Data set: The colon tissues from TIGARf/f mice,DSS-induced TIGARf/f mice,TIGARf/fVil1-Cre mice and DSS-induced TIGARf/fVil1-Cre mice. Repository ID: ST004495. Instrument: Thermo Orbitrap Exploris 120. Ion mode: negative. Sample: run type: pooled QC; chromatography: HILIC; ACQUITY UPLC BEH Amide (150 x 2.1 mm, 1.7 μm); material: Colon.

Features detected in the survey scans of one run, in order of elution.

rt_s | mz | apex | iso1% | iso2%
419 | 125.0245 | 4.1e5 | - | -
419 | 71.0137 | 2.1e5 | - | -
419 | 74.0248 | 6.6e5 | - | -
419 | 173.0933 | 2.9e5 | - | -
419 | 325.1254 | 2.1e5 | - | -
419 | 129.0194 | 2.0e5 | - | -
419 | 186.0384 | 1.8e5 | - | -
419 | 222.0619 | 8.7e5 | 7 | -
419 | 177.0405 | 6.3e5 | - | -
419 | 97.0295 | 2.4e5 | - | -
419 | 620.3100 | 2.3e5 | 67 | -
419 | 225.0617 | 2.2e5 | - | -
419 | 367.1048 | 2.2e5 | - | -
419 | 359.1190 | 2.0e5 | - | -
419 | 72.9931 | 1.8e5 | - | -
419 | 244.1304 | 1.7e5 | - | -
419 | 284.0989 | 1.5e5 | - | -
419 | 83.0138 | 1.5e5 | - | -
419 | 159.0300 | 6.3e5 | 8 | -
419 | 242.0518 | 6.2e5 | 8 | -
419 | 85.0295 | 4.3e5 | - | -
419 | 404.1042 | 3.0e5 | - | -
419 | 145.0508 | 2.9e5 | - | -
419 | 135.0299 | 2.1e5 | - | -
420 | 85.0043 | 7.3e5 | - | -
420 | 89.0244 | 5.2e5 | - | -
420 | 71.0138 | 2.4e5 | - | -
420 | 116.9725 | 1.6e5 | - | -
420 | 203.0872 | 1.6e5 | - | -
420 | 118.0227 | 8.7e5 | - | -
421 | 189.0129 | 3.2e5 | - | -
421 | 89.0244 | 3.2e5 | - | -
421 | 201.9969 | 2.8e5 | - | -
421 | 119.9470 | 2.0e5 | - | -
421 | 143.9915 | 2.9e5 | - | -
422 | 200.0330 | 2.8e5 | 8 | -
422 | 74.0248 | 2.6e5 | - | -
424 | 104.0353 | 5.2e5 | - | -
424 | 89.0244 | 3.4e5 | - | -
424 | 116.9286 | 2.6e5 | - | -
424 | 200.0565 | 1.8e5 | - | -
424 | 85.0043 | 8.2e5 | - | -
424 | 119.0170 | 3.5e5 | - | -
424 | 93.0207 | 2.2e5 | - | -
424 | 315.0808 | 2.2e5 | 9 | -
425 | 296.0517 | 1.3e6 | 8 | 3
425 | 140.0119 | 6.3e5 | - | -
425 | 540.1700 | 4.8e5 | 23 | -
425 | 152.9959 | 4.2e5 | - | -
425 | 429.1043 | 3.5e5 | 15 | -
425 | 688.1240 | 3.5e5 | 15 | -
425 | 533.0896 | 3.2e5 | 15 | -
425 | 398.1232 | 3.0e5 | 16 | -
425 | 131.0463 | 3.0e5 | - | -
425 | 666.1425 | 2.4e5 | 23 | -
425 | 467.0600 | 2.2e5 | - | -
425 | 331.0718 | 2.1e5 | 13 | -
425 | 425.1229 | 2.1e5 | 25 | -
425 | 78.9592 | 1.9e5 | - | -
425 | 498.3546 | 1.8e5 | 29 | -
425 | 615.0927 | 1.7e5 | 21 | -
425 | 460.0579 | 1.5e5 | - | -
425 | 325.1141 | 8.2e5 | 14 | -
425 | 112.9856 | 8.0e5 | - | -
425 | 361.0901 | 3.8e5 | 17 | 29
425 | 378.0542 | 2.7e5 | 10 | -
425 | 536.0641 | 2.0e5 | - | -
425 | 272.0073 | 1.7e5 | - | -
425 | 89.0244 | 3.6e5 | 7 | -
425 | 116.9286 | 2.8e5 | - | -
425 | 118.9926 | 2.2e5 | - | -
425 | 542.0687 | 1.9e5 | 14 | -
426 | 131.0350 | 4.1e5 | 6 | -
426 | 112.9857 | 6.9e5 | - | -
426 | 116.9286 | 3.2e5 | - | -
427 | 131.0826 | 4.2e5 | - | -
427 | 174.0884 | 3.2e5 | - | -
428 | 143.9915 | 3.5e5 | - | -
430 | 188.0565 | 4.3e5 | 8 | -
431 | 299.0063 | 2.1e5 | - | -
431 | 143.9915 | 4.0e5 | - | -
432 | 112.9857 | 6.3e5 | - | -
432 | 572.0801 | 7.0e5 | 19 | 6
433 | 305.0231 | 2.1e5 | - | -
434 | 154.9474 | 2.4e5 | - | -
434 | 116.9725 | 1.6e5 | - | -
434 | 172.9579 | 2.7e5 | - | -
434 | 88.0404 | 2.3e5 | - | -
435 | 116.9286 | 3.2e5 | - | -
435 | 114.0197 | 5.2e5 | 5 | -
435 | 130.0510 | 5.0e5 | 6 | -
435 | 88.0404 | 4.3e5 | - | -
435 | 156.0303 | 2.1e5 | - | -
435 | 278.0258 | 1.9e5 | 11 | -
435 | 115.0037 | 1.9e5 | - | -
435 | 318.0766 | 8.6e5 | 12 | 4
435 | 119.9470 | 2.1e5 | - | -
438 | 85.0295 | 7.4e5 | - | -
438 | 332.0341 | 1.5e5 | - | -
438 | 134.8947 | 4.9e5 | - | -
438 | 112.9856 | 7.0e5 | - | -
438 | 148.0499 | 4.2e5 | - | -
438 | 103.0593 | 2.8e5 | - | -
439 | 98.0247 | 6.6e5 | - | -
439 | 288.1201 | 6.5e5 | 13 | -
439 | 120.0316 | 4.1e5 | - | -
439 | 184.0018 | 2.1e5 | - | -
439 | 130.0510 | 2.0e5 | - | -
439 | 228.0490 | 1.5e5 | - | -
439 | 231.0623 | 7.5e5 | 10 | -
439 | 244.0140 | 4.8e5 | - | -
439 | 261.0728 | 4.5e5 | - | -
439 | 735.0690 | 4.3e5 | 23 | 13
439 | 522.0631 | 3.9e5 | 17 | -
439 | 219.0510 | 3.9e5 | - | -
439 | 566.0357 | 3.0e5 | - | -
439 | 147.0299 | 2.7e5 | - | -
439 | 114.0197 | 2.4e5 | - | -
439 | 538.0380 | 1.5e5 | - | -
439 | 245.9711 | 7.7e5 | 13 | -
439 | 135.0299 | 4.9e5 | - | -
439 | 103.0037 | 3.9e5 | - | -
439 | 390.9922 | 2.0e5 | - | -
439 | 239.0343 | 1.6e5 | - | -
439 | 87.0087 | 1.4e5 | - | -
440 | 353.0376 | 1.0e6 | 14 | 8
440 | 544.0538 | 7.8e5 | 19 | 11
440 | 147.0430 | 4.6e5 | - | -
440 | 550.0617 | 4.4e5 | 19 | -
440 | 331.0455 | 4.4e5 | - | -
440 | 719.0972 | 3.9e5 | 24 | -
440 | 165.9602 | 3.8e5 | - | -
440 | 506.0994 | 2.9e5 | - | -
440 | 101.0244 | 2.9e5 | - | -
440 | 293.0993 | 2.6e5 | - | -
440 | 156.0301 | 2.3e5 | - | -
440 | 353.0264 | 2.2e5 | - | -
440 | 184.9707 | 1.9e5 | - | -
440 | 528.0800 | 1.3e6 | 17 | 4
440 | 375.0183 | 1.2e6 | 11 | -
440 | 98.0247 | 1.2e6 | 5 | -
440 | 331.0551 | 7.9e5 | 15 | 8
440 | 100.9336 | 6.1e5 | - | -
440 | 713.0862 | 4.6e5 | 23 | 15
440 | 697.1149 | 3.5e5 | 26 | -
440 | 111.0088 | 3.5e5 | - | -
440 | 729.0580 | 2.4e5 | 21 | 18
440 | 560.0263 | 2.3e5 | - | -
440 | 163.0249 | 2.3e5 | - | -
440 | 73.0295 | 2.2e5 | - | -
440 | 227.9605 | 2.1e5 | - | -
440 | 751.0413 | 2.0e5 | - | -
440 | 741.0789 | 1.6e5 | - | -
440 | 757.0521 | 1.6e5 | - | -
440 | 691.1008 | 1.4e5 | - | -
440 | 438.0145 | 1.5e5 | - | -
440 | 202.0788 | 1.1e6 | 13 | -
440 | 89.0244 | 4.0e5 | - | -
441 | 243.0622 | 3.0e5 | - | -
441 | 203.0870 | 2.0e5 | - | -
441 | 444.0221 | 3.1e5 | 17 | -
441 | 629.0302 | 1.8e5 | - | -
441 | 422.0404 | 1.6e5 | - | -
441 | 129.0194 | 7.7e5 | 6 | -
441 | 173.0091 | 5.2e5 | - | -
441 | 253.0054 | 3.6e5 | - | -
441 | 459.9960 | 2.2e5 | - | -
441 | 244.1303 | 1.9e5 | - | -
441 | 165.0194 | 1.7e5 | - | -
442 | 134.8947 | 5.6e5 | - | -
442 | 78.9590 | 2.7e5 | - | -
442 | 136.8917 | 1.7e5 | - | -
442 | 398.1232 | 1.7e5 | - | -
442 | 266.0048 | 1.7e5 | - | -
442 | 213.0128 | 1.5e5 | - | -
442 | 85.0043 | 1.2e6 | 2 | -
442 | 250.0309 | 5.8e5 | 10 | -
442 | 194.9058 | 5.4e5 | - | -
442 | 116.9286 | 3.5e5 | - | -
443 | 332.0341 | 1.7e5 | 12 | -
443 | 241.0118 | 1.6e5 | - | -
444 | 89.0244 | 3.1e5 | - | -
444 | 118.9926 | 1.9e5 | - | -
444 | 119.9470 | 1.6e5 | - | -
445 | 116.9286 | 3.2e5 | - | -
446 | 119.9470 | 2.0e5 | - | -
447 | 143.9915 | 3.5e5 | - | -
447 | 305.0231 | 1.7e5 | - | -
447 | 299.0062 | 1.7e5 | 9 | -
450 | 116.9286 | 3.2e5 | - | -
450 | 160.0615 | 3.9e5 | 10 | -
451 | 239.1150 | 2.8e5 | 11 | -
451 | 468.0324 | 1.6e5 | - | -
451 | 217.0077 | 4.1e5 | - | -
451 | 287.0497 | 3.0e5 | 8 | -
451 | 198.0173 | 2.2e5 | - | -
451 | 486.0440 | 1.7e5 | 15 | -
451 | 154.0121 | 1.8e5 | - | -
451 | 88.0404 | 7.3e5 | 3 | -
452 | 236.0152 | 4.0e5 | - | -
452 | 331.0135 | 1.9e5 | - | -
452 | 116.9286 | 3.5e5 | - | -
452 | 247.9711 | 2.6e5 | - | -
453 | 318.0183 | 1.6e5 | - | -
453 | 119.9470 | 1.6e5 | - | -
453 | 254.9912 | 1.5e5 | - | -
454 | 112.9863 | 6.1e5 | - | -
454 | 89.0244 | 3.0e5 | - | -
454 | 225.0994 | 1.6e5 | 12 | -
455 | 88.0404 | 6.0e5 | - | -
455 | 232.9754 | 2.2e5 | - | -
457 | 119.9470 | 1.7e5 | - | -
457 | 307.1147 | 1.7e5 | 16 | -
457 | 88.0404 | 5.0e5 | - | -
459 | 119.9470 | 1.7e5 | - | -
460 | 386.0328 | 4.4e5 | 8 | 11
464 | 88.0404 | 2.8e5 | - | -
465 | 429.0578 | 2.1e5 | 13 | -
465 | 356.1457 | 3.0e5 | 19 | -
465 | 119.9470 | 1.9e5 | - | -
467 | 120.0316 | 3.4e5 | - | -
467 | 732.0414 | 2.3e5 | 24 | -
467 | 713.0337 | 1.9e5 | 22 | -
467 | 83.0251 | 1.5e5 | - | -
467 | 302.5336 | 7.0e5 | 20 | -
467 | 116.9286 | 4.4e5 | - | -
467 | 644.0310 | 4.0e5 | 23 | 11
467 | 650.0379 | 3.3e5 | 18 | 6
467 | 710.0594 | 3.1e5 | 27 | 7
467 | 425.1228 | 1.7e5 | - | -
467 | 111.0200 | 1.6e5 | - | -
467 | 133.0143 | 8.7e5 | - | -
467 | 89.0244 | 3.1e5 | - | -
467 | 645.0787 | 2.0e5 | 43 | -
468 | 398.1233 | 3.2e5 | - | -
468 | 112.9857 | 7.0e5 | 3 | -
468 | 744.1052 | 3.6e5 | 27 | 8
468 | 684.0837 | 3.1e5 | 25 | 6
468 | 73.5674 | 1.7e5 | - | -
468 | 747.0790 | 1.5e5 | 28 | -
469 | 346.0552 | 5.8e5 | - | -
472 | 622.0669 | 2.1e5 | - | -
472 | 96.9601 | 3.3e5 | - | -
472 | 119.9470 | 1.7e5 | - | -
473 | 603.0747 | 5.0e5 | 18 | -
473 | 621.0852 | 7.9e5 | 10 | -
473 | 535.0373 | 2.0e5 | 16 | -
474 | 101.0244 | 2.2e5 | - | -
474 | 547.1212 | 5.4e5 | 18 | -
474 | 569.1034 | 1.9e5 | 19 | -
474 | 132.0303 | 1.2e6 | - | -
474 | 487.0999 | 8.8e5 | 17 | -
474 | 101.0244 | 5.8e5 | - | -
474 | 428.0263 | 3.5e5 | 13 | -
474 | 89.0244 | 3.4e5 | - | -
474 | 88.0404 | 2.4e5 | - | -
475 | 115.0037 | 9.3e5 | - | -
475 | 171.0064 | 4.5e5 | - | -
475 | 71.0139 | 2.3e5 | - | -
475 | 111.0088 | 2.2e5 | - | -
475 | 585.0671 | 1.9e5 | 18 | -
475 | 163.0248 | 1.8e5 | - | -
475 | 129.0194 | 1.8e5 | - | -
475 | 173.0091 | 1.6e5 | - | -
475 | 388.0550 | 1.2e6 | - | -
475 | 194.9275 | 9.5e5 | - | -
475 | 98.9559 | 8.0e5 | - | -
475 | 216.9094 | 7.9e5 | - | -
475 | 196.8949 | 6.0e5 | - | -
475 | 270.9317 | 4.6e5 | - | -
475 | 88.9880 | 4.2e5 | - | -
475 | 135.0299 | 3.8e5 | - | -
475 | 288.8879 | 3.2e5 | - | -
475 | 156.9269 | 3.1e5 | - | -
475 | 200.9451 | 3.0e5 | - | -
475 | 196.8857 | 3.0e5 | - | -
475 | 176.9336 | 2.9e5 | - | -
475 | 279.0350 | 2.7e5 | - | -
475 | 290.9677 | 2.6e5 | - | -
475 | 323.0286 | 2.4e5 | 9 | -
475 | 288.9497 | 2.1e5 | - | -
475 | 393.0718 | 2.1e5 | - | -
475 | 94.9806 | 2.1e5 | - | -
475 | 158.9391 | 2.0e5 | - | -
475 | 238.8914 | 1.8e5 | - | -
475 | 98.9644 | 1.5e5 | - | -
475 | 240.8709 | 1.5e5 | - | -
475 | 310.8548 | 1.4e5 | - | -
475 | 236.9879 | 1.3e6 | - | -
475 | 116.9286 | 1.2e6 | - | -
475 | 195.9058 | 1.0e6 | 8 | 4
475 | 272.8832 | 5.2e5 | - | -
475 | 219.0510 | 4.9e5 | 9 | -
475 | 78.9591 | 4.6e5 | - | -
475 | 565.0918 | 4.1e5 | 23 | -
475 | 192.9114 | 3.3e5 | - | -
475 | 235.9916 | 3.1e5 | - | -
475 | 196.9034 | 2.9e5 | - | -
475 | 314.9654 | 2.8e5 | 13 | -
475 | 562.0920 | 2.8e5 | 23 | -
475 | 210.9105 | 2.7e5 | - | -
475 | 103.0037 | 2.5e5 | - | -
475 | 312.8557 | 2.2e5 | - | -
475 | 118.9926 | 2.0e5 | - | -
475 | 176.8954 | 1.9e5 | - | -
475 | 336.8589 | 1.5e5 | - | -
475 | 309.8560 | 1.5e5 | - | -
476 | 134.8947 | 8.2e5 | - | -
476 | 101.0244 | 5.0e5 | 5 | -
476 | 236.9529 | 4.7e5 | - | -
476 | 260.8733 | 2.9e5 | - | -
476 | 136.8917 | 2.7e5 | - | -
476 | 361.0662 | 1.9e5 | 23 | -
476 | 161.9136 | 1.5e5 | - | -
476 | 117.9287 | 1.5e5 | - | -
476 | 282.9483 | 1.8e5 | - | -
477 | 119.9470 | 1.7e5 | - | -
478 | 143.9915 | 3.6e5 | - | -
479 | 89.0244 | 2.5e5 | - | -
480 | 116.9286 | 3.9e5 | - | -
480 | 555.0647 | 3.4e5 | 19 | 5
480 | 445.0528 | 1.0e6 | 13 | 4
480 | 587.0297 | 8.4e5 | 19 | 5
480 | 677.1126 | 3.2e5 | 23 | 8
480 | 89.0244 | 2.7e5 | - | -
480 | 669.0330 | 1.7e5 | 20 | -
480 | 467.0348 | 1.5e5 | 11 | -
480 | 398.1232 | 1.5e5 | 19 | -
481 | 610.1401 | 1.6e5 | 23 | -
481 | 628.1508 | 2.5e5 | 16 | 4
481 | 119.9470 | 1.6e5 | - | -
483 | 563.1236 | 2.2e5 | - | -
484 | 96.9696 | 1.0e6 | - | -
484 | 232.0105 | 8.5e5 | 5 | -
484 | 115.0037 | 7.0e5 | - | -
484 | 101.0244 | 4.4e5 | 5 | -
484 | 421.0640 | 3.6e5 | 9 | -
484 | 192.0180 | 3.4e5 | 5 | -
484 | 351.9690 | 2.4e5 | - | -
484 | 487.0103 | 1.8e5 | 9 | -
484 | 311.9769 | 1.8e5 | - | -
484 | 189.0517 | 1.5e5 | - | -
484 | 210.0285 | 1.3e6 | 5 | -
484 | 120.9809 | 4.3e5 | - | -
484 | 443.0462 | 2.9e5 | 11 | -
484 | 314.0136 | 1.5e5 | - | -
485 | 335.9956 | 1.6e5 | - | -
486 | 195.9058 | 1.5e5 | - | -
486 | 581.0398 | 1.4e5 | 16 | -
487 | 580.0586 | 4.5e5 | 11 | -
487 | 562.0482 | 2.6e5 | 16 | -
487 | 85.0043 | 8.2e5 | - | -
489 | 588.0748 | 1.6e5 | 16 | -
489 | 566.1233 | 9.2e5 | 24 | -
489 | 243.0275 | 5.0e5 | 9 | -
489 | 116.9286 | 3.9e5 | - | -
491 | 112.0517 | 1.4e5 | - | -
491 | 89.0244 | 2.5e5 | - | -
491 | 354.0607 | 1.6e5 | - | -
492 | 89.0244 | 2.5e5 | - | -
495 | 231.1350 | 2.7e5 | 10 | -
495 | 119.9470 | 1.5e5 | - | -
495 | 89.0244 | 2.5e5 | - | -
496 | 119.9470 | 1.6e5 | - | -
497 | 588.1052 | 1.9e5 | - | -
498 | 89.0244 | 2.5e5 | - | -
499 | 116.9286 | 3.5e5 | - | -
499 | 119.9470 | 1.6e5 | - | -
501 | 143.9915 | 3.8e5 | - | -
502 | 89.0244 | 2.5e5 | - | -
503 | 119.9470 | 1.7e5 | - | -
504 | 89.0244 | 2.4e5 | - | -
505 | 203.1037 | 1.6e5 | 8 | -
506 | 143.9915 | 3.8e5 | - | -
508 | 89.0244 | 2.5e5 | - | -
509 | 119.9470 | 1.6e5 | - | -
510 | 119.9470 | 1.5e5 | - | -
511 | 143.9915 | 3.7e5 | - | -
511 | 119.9470 | 1.6e5 | - | -
514 | 112.9857 | 6.3e5 | - | -
514 | 116.9286 | 3.3e5 | - | -
514 | 140.0119 | 3.3e5 | - | -
514 | 579.0270 | 3.0e5 | 17 | 5
514 | 89.0244 | 2.4e5 | - | -
515 | 119.9470 | 1.5e5 | - | -
517 | 84.9912 | 1.5e5 | - | -
518 | 89.0244 | 2.2e5 | - | -
518 | 83.0251 | 1.5e5 | - | -
518 | 116.9285 | 3.0e5 | - | -
519 | 118.9926 | 1.7e5 | - | -
520 | 89.0244 | 2.3e5 | - | -
520 | 652.1713 | 1.7e5 | 33 | 14
521 | 118.9926 | 2.0e5 | - | -
521 | 89.0244 | 2.4e5 | - | -
522 | 242.0799 | 3.8e5 | 9 | -
522 | 93.0207 | 2.0e5 | - | -
523 | 168.0431 | 1.1e6 | - | -
523 | 96.9696 | 1.4e5 | - | -
524 | 112.9857 | 6.3e5 | - | -
524 | 89.0244 | 2.4e5 | - | -
